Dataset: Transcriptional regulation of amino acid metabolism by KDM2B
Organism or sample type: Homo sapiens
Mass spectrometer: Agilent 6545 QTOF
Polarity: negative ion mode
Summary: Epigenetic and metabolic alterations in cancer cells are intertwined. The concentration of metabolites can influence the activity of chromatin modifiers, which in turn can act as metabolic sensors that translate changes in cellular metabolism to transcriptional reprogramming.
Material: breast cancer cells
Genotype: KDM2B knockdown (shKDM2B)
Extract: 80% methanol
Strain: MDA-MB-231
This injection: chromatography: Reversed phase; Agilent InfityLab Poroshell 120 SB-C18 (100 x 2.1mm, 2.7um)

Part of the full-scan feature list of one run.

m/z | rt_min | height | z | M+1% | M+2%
414.1517 | 11.96 | 4.3e4 | - | - | -
361.0106 | 11.97 | 1.6e5 | - | - | -
287.0125 | 11.97 | 1.1e5 | - | - | -
265.0324 | 11.97 | 8.9e4 | - | - | -
379.0395 | 11.97 | 6.5e4 | - | - | -
401.0057 | 11.98 | 1.7e5 | - | - | -
258.1714 | 11.98 | 9.5e4 | - | - | -
250.9944 | 11.98 | 5.3e4 | - | - | -
273.1346 | 11.98 | 4.2e4 | - | - | -
279.1271 | 11.99 | 1.3e5 | - | - | -
193.0898 | 11.99 | 7.0e4 | - | - | -
259.1550 | 12.00 | 9.0e4 | 1 | 11 | -
215.1282 | 12.00 | 8.7e4 | - | - | -
312.9907 | 12.00 | 6.2e4 | - | - | -
139.0001 | 12.00 | 3.8e4 | - | - | -
293.1507 | 12.01 | 2.0e5 | - | - | -
339.1558 | 12.01 | 1.2e5 | 1 | 14 | -
503.2144 | 12.01 | 1.1e5 | 1 | 25 | -
329.1907 | 12.01 | 8.6e4 | 1 | 20 | -
343.1589 | 12.01 | 4.6e4 | - | - | -
160.9757 | 12.02 | 4.6e4 | - | - | -
358.9955 | 12.05 | 3.1e5 | - | - | -
326.9888 | 12.05 | 2.7e5 | - | - | -
449.0063 | 12.05 | 1.0e5 | 1 | 18 | -
411.0470 | 12.05 | 7.5e4 | - | - | -
491.0178 | 12.05 | 5.2e4 | - | - | -
206.0164 | 12.05 | 4.9e4 | - | - | -
214.9930 | 12.05 | 4.3e4 | - | - | -
300.9916 | 12.06 | 1.2e5 | - | - | -
397.0300 | 12.06 | 1.1e5 | - | - | -
310.9952 | 12.06 | 5.4e4 | - | - | -
253.0102 | 12.06 | 5.4e4 | - | - | -
339.0083 | 12.06 | 1.6e5 | - | - | -
349.0122 | 12.06 | 7.8e4 | - | - | -
228.9896 | 12.06 | 4.5e4 | - | - | -
760.4491 | 12.06 | 3.4e4 | 1 | 45 | -
317.0029 | 12.07 | 7.8e4 | - | - | -
526.1661 | 12.07 | 4.7e4 | 1 | 25 | -
251.0925 | 12.09 | 2.2e5 | 1 | 15 | -
332.9983 | 12.11 | 1.0e5 | - | - | -
245.0018 | 12.11 | 9.8e4 | - | - | -
415.0218 | 12.12 | 1.5e5 | 1 | 17 | -
299.0123 | 12.12 | 6.2e4 | - | - | -
180.9879 | 12.12 | 5.0e4 | - | - | -
519.0108 | 12.12 | 4.3e4 | - | - | -
511.0402 | 12.12 | 3.9e4 | - | - | -
279.0060 | 12.13 | 6.5e4 | - | - | -
349.0289 | 12.13 | 6.4e4 | - | - | -
161.0445 | 12.13 | 5.9e4 | - | - | -
259.1549 | 12.14 | 3.3e5 | 1 | 14 | -
269.0857 | 12.14 | 2.2e5 | 1 | 14 | -
320.9984 | 12.14 | 1.7e5 | - | - | -
284.9963 | 12.14 | 9.5e4 | - | - | -
435.0282 | 12.14 | 8.5e4 | - | - | -
459.0485 | 12.14 | 6.1e4 | - | - | -
293.0036 | 12.14 | 5.0e4 | - | - | -
406.0208 | 12.14 | 4.4e4 | - | - | -
505.0334 | 12.14 | 4.2e4 | - | - | -
224.9947 | 12.15 | 6.4e4 | - | - | -
287.1505 | 12.16 | 2.0e5 | 1 | 12 | -
222.0847 | 12.16 | 6.4e4 | - | - | -
317.0233 | 12.18 | 7.4e4 | - | - | -
349.0123 | 12.18 | 6.5e4 | - | - | -
180.8987 | 12.18 | 4.3e4 | - | - | -
229.0087 | 12.20 | 3.7e4 | - | - | -
162.9815 | 12.22 | 6.6e4 | - | - | -
489.0205 | 12.22 | 6.2e4 | - | - | -
431.0156 | 12.23 | 1.2e5 | - | - | -
403.0019 | 12.23 | 9.2e4 | - | - | -
267.0062 | 12.23 | 6.6e4 | - | - | -
194.0297 | 12.23 | 3.8e4 | - | - | -
333.0175 | 12.24 | 7.9e4 | - | - | -
223.0197 | 12.24 | 7.2e4 | - | - | -
250.9944 | 12.24 | 5.7e4 | - | - | -
241.1445 | 12.25 | 1.2e5 | - | - | -
367.0198 | 12.25 | 1.2e5 | - | - | -
344.9967 | 12.25 | 9.1e4 | - | - | -
272.1866 | 12.25 | 8.2e4 | - | - | -
207.0460 | 12.26 | 5.4e4 | - | - | -
328.9879 | 12.28 | 1.1e5 | - | - | -
435.0086 | 12.28 | 8.2e4 | 1 | 21 | -
331.0022 | 12.28 | 7.5e4 | - | - | -
501.0372 | 12.28 | 5.1e4 | - | - | -
362.1730 | 12.28 | 4.6e4 | - | - | -
519.0106 | 12.28 | 4.2e4 | - | - | -
282.9827 | 12.29 | 1.6e5 | - | - | -
209.0035 | 12.29 | 1.0e5 | - | - | -
403.0210 | 12.29 | 1.0e5 | - | - | -
295.0003 | 12.29 | 8.9e4 | - | - | -
313.0104 | 12.29 | 7.3e4 | - | - | -
280.9853 | 12.29 | 7.1e4 | - | - | -
269.0018 | 12.29 | 6.3e4 | - | - | -
402.0448 | 12.29 | 4.3e4 | - | - | -
561.0198 | 12.29 | 3.9e4 | - | - | -
537.0383 | 12.29 | 3.8e4 | - | - | -
411.0097 | 12.30 | 6.6e4 | - | - | -
244.9850 | 12.30 | 5.5e4 | - | - | -
228.9897 | 12.30 | 4.0e4 | - | - | -
207.0178 | 12.32 | 4.6e4 | - | - | -
523.0236 | 12.33 | 5.1e4 | - | - | -
